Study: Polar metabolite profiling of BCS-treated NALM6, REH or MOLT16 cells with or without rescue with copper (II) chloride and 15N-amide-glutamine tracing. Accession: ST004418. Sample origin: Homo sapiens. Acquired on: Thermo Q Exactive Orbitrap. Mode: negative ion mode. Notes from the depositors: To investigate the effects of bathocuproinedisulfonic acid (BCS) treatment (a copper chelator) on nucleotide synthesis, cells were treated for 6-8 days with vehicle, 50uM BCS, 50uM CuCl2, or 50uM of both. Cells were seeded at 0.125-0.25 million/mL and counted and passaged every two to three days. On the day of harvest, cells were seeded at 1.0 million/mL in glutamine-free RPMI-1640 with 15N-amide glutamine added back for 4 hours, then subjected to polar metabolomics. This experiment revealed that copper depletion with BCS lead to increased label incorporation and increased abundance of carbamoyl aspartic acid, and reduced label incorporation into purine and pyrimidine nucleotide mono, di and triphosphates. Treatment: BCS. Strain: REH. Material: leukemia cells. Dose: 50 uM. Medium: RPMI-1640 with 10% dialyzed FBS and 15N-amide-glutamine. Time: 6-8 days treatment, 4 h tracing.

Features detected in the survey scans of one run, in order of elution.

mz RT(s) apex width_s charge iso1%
229.013 632 1.9e6 15 - -
437.019 632 1.6e6 10 1 16
127.005 632 1.5e6 13 - -
520.005 632 3.3e5 10 1 18
170.047 632 3.1e5 19 - -
456.994 632 3.1e5 9 - -
452.994 632 1.6e5 7 - -
260.042 632 1.6e5 15 - -
266.999 632 1.4e5 13 - -
314.055 633 1.4e6 14 - -
437.035 634 8.3e5 10 - -
453.994 634 5.4e5 10 1 13
190.073 634 1.7e5 12 - -
407.098 635 6.4e5 44 - -
459.001 635 2.8e5 12 - -
310.989 635 2.0e5 16 - -
207.026 635 3.2e5 6 - -
200.975 635 1.8e5 9 - -
118.053 635 1.6e5 12 - -
175.017 635 1.6e5 12 - -
602.989 636 2.2e6 3 1 23
363.039 636 9.9e5 3 - -
364.992 636 9.5e5 3 1 19
335.044 636 6.8e5 3 - -
380.053 636 6.0e5 3 - -
586.994 636 5.4e5 6 - -
276.988 636 5.2e5 3 - -
393.050 636 5.2e5 3 - -
260.993 636 4.7e5 3 - -
426.939 636 4.1e5 3 - -
382.064 636 3.7e5 5 - -
350.976 636 3.5e5 4 - -
363.069 636 3.4e5 3 - -
365.054 636 3.2e5 3 - -
362.085 636 3.1e5 3 - -
337.090 636 2.7e5 29 - -
362.994 636 2.7e5 4 - -
353.054 636 2.5e5 6 - -
374.043 636 2.5e5 6 - -
275.014 636 2.4e5 4 - -
378.037 636 2.2e5 7 - -
426.071 636 2.1e5 3 - -
351.057 636 1.9e5 4 - -
692.099 636 1.5e5 9 - -
334.048 636 1.4e5 4 - -
482.083 637 5.8e5 14 1 46
154.982 637 2.8e5 21 - -
246.976 637 2.1e5 14 - -
232.047 637 1.9e5 16 - -
114.021 637 1.8e5 27 - -
259.046 637 1.4e5 16 - -
201.005 638 1.3e6 19 - -
467.045 638 6.0e5 10 1 15
489.027 638 1.6e5 10 - -
384.082 639 8.4e5 13 - -
469.061 639 1.8e5 10 - -
302.052 640 2.2e6 24 1 15
386.077 640 4.8e5 13 - -
351.094 640 2.8e5 25 - -
451.051 640 1.9e5 12 1 29
333.060 641 1.4e6 11 1 12
127.005 641 1.3e6 4 - -
221.061 641 5.5e5 12 - -
103.004 641 5.1e5 80 - -
113.026 641 2.7e5 38 - -
293.052 641 2.0e5 15 - -
323.063 642 6.7e5 18 1 19
593.190 642 2.1e5 12 1 23
71.014 643 4.7e5 56 - -
264.073 643 1.5e5 17 - -
185.988 644 2.3e5 35 - -
385.027 644 2.2e5 10 - -
407.084 644 1.6e5 27 - -
407.009 644 1.6e5 19 - -
170.011 644 1.5e5 22 - -
578.961 646 1.8e6 24 1 24
127.005 646 1.2e6 44 - -
100.041 646 5.4e5 93 - -
203.002 646 1.6e5 9 - -
332.032 647 1.8e5 12 - -
319.012 647 1.7e6 9 1 8
349.023 647 1.5e6 17 1 14
376.022 647 9.3e5 12 - -
333.028 647 9.1e5 10 1 11
394.032 647 8.2e5 12 - -
362.006 647 6.8e5 10 - -
106.024 647 5.0e5 18 - -
161.047 647 4.2e5 13 - -
369.032 647 4.1e5 15 - -
318.016 647 3.7e5 9 - -
275.022 647 2.5e5 6 - -
387.043 647 2.3e5 10 - -
247.027 647 1.5e5 10 - -
266.982 647 1.4e5 28 - -
379.966 648 3.1e5 25 - -
381.049 649 1.8e6 6 1 13
259.985 649 1.2e6 6 - -
363.038 649 7.8e5 6 - -
360.026 649 7.5e5 7 - -
317.033 649 7.1e5 6 1 12
375.038 649 6.8e5 6 - -
259.978 649 5.2e5 6 - -
229.987 649 5.0e5 4 - -
380.052 649 4.4e5 6 - -
348.027 649 4.0e5 16 - -
602.988 649 3.5e5 6 - -
198.987 649 3.4e5 18 - -
335.976 649 3.4e5 23 - -
309.047 649 2.9e5 12 - -
321.028 649 2.8e5 16 - -
350.042 649 2.7e5 12 - -
229.977 649 2.7e5 23 - -
275.014 649 2.7e5 6 - -
382.063 649 2.5e5 6 - -
374.042 649 2.4e5 6 - -
572.977 649 2.3e5 7 - -
453.090 649 2.3e5 25 1 13
316.036 649 2.2e5 6 - -
319.079 649 2.1e5 9 - -
292.068 649 2.1e5 21 - -
78.959 649 2.0e5 19 - -
337.042 649 2.0e5 18 - -
135.058 649 2.0e5 31 - -
305.033 649 1.9e5 11 - -
175.017 649 1.8e5 9 - -
351.057 649 1.8e5 6 - -
193.036 649 1.6e5 13 - -
125.026 649 1.5e5 19 - -
88.988 650 1.1e6 15 - -
138.988 650 9.5e5 6 - -
243.063 650 7.1e5 12 1 10
175.034 650 4.0e5 9 - -
175.018 650 3.8e5 6 - -
175.032 650 2.9e5 9 - -
110.993 650 2.9e5 58 - -
172.959 650 2.4e5 25 - -
146.061 650 2.1e5 6 - -
350.976 650 2.0e5 6 - -
322.079 650 1.9e5 22 - -
116.985 650 1.9e5 30 - -
362.042 650 1.8e5 6 - -
153.032 650 1.6e5 38 - -
100.986 650 1.6e5 27 - -
408.060 650 1.5e5 6 - -
174.965 650 1.5e5 9 - -
197.978 650 1.5e5 16 - -
107.025 650 1.5e5 16 - -
168.985 650 1.4e5 34 - -
383.065 650 1.4e5 6 - -
390.050 650 1.4e5 6 - -
242.055 651 2.2e5 12 - -
345.058 651 1.5e6 13 1 13
192.053 651 9.3e5 12 - -
258.986 651 7.8e5 3 - -
276.988 651 4.7e5 6 - -
260.994 651 3.9e5 6 - -
444.081 651 3.1e5 16 - -
121.042 651 1.8e5 21 - -
334.047 651 1.6e5 7 - -
233.155 651 1.6e5 50 - -
568.983 651 1.5e5 7 - -
586.993 651 1.4e5 6 - -
273.074 653 1.7e6 12 1 15
236.042 653 2.7e5 12 - -
365.037 654 1.4e6 13 1 15
356.063 654 2.0e5 10 1 27
350.074 654 2.0e5 16 - -
381.032 654 1.9e5 11 - -
96.970 654 1.4e6 27 - -
465.089 654 8.5e5 14 1 21
359.007 654 2.3e5 12 - -
134.048 654 2.0e5 10 - -
213.053 654 1.8e5 15 - -
168.992 654 1.7e5 12 - -
307.031 654 1.7e5 12 - -
257.042 654 1.5e5 12 - -
289.034 656 2.1e6 17 1 9
170.995 656 9.4e5 13 - -
338.074 656 7.1e5 14 - -
266.089 657 5.7e5 14 1 14
389.018 657 5.3e5 9 1 17
118.016 657 2.9e5 15 - -
146.011 657 2.3e5 10 - -
452.050 657 1.7e5 9 - -
537.056 657 1.5e5 9 - -
277.038 657 1.5e5 7 - -
392.017 659 1.7e6 9 - -
497.056 659 3.4e5 11 - -
135.072 659 2.8e5 6 - -
149.011 659 1.8e5 12 - -
201.053 659 1.6e5 13 - -
365.084 660 1.6e6 16 1 18
116.037 660 2.7e5 96 - -
197.997 660 1.6e5 18 - -
553.082 660 1.4e5 21 1 41
535.039 662 1.7e5 10 1 39
208.047 662 5.1e5 15 - -
438.022 662 4.2e5 25 - -
237.026 662 2.4e5 19 - -
361.042 662 2.2e5 11 - -
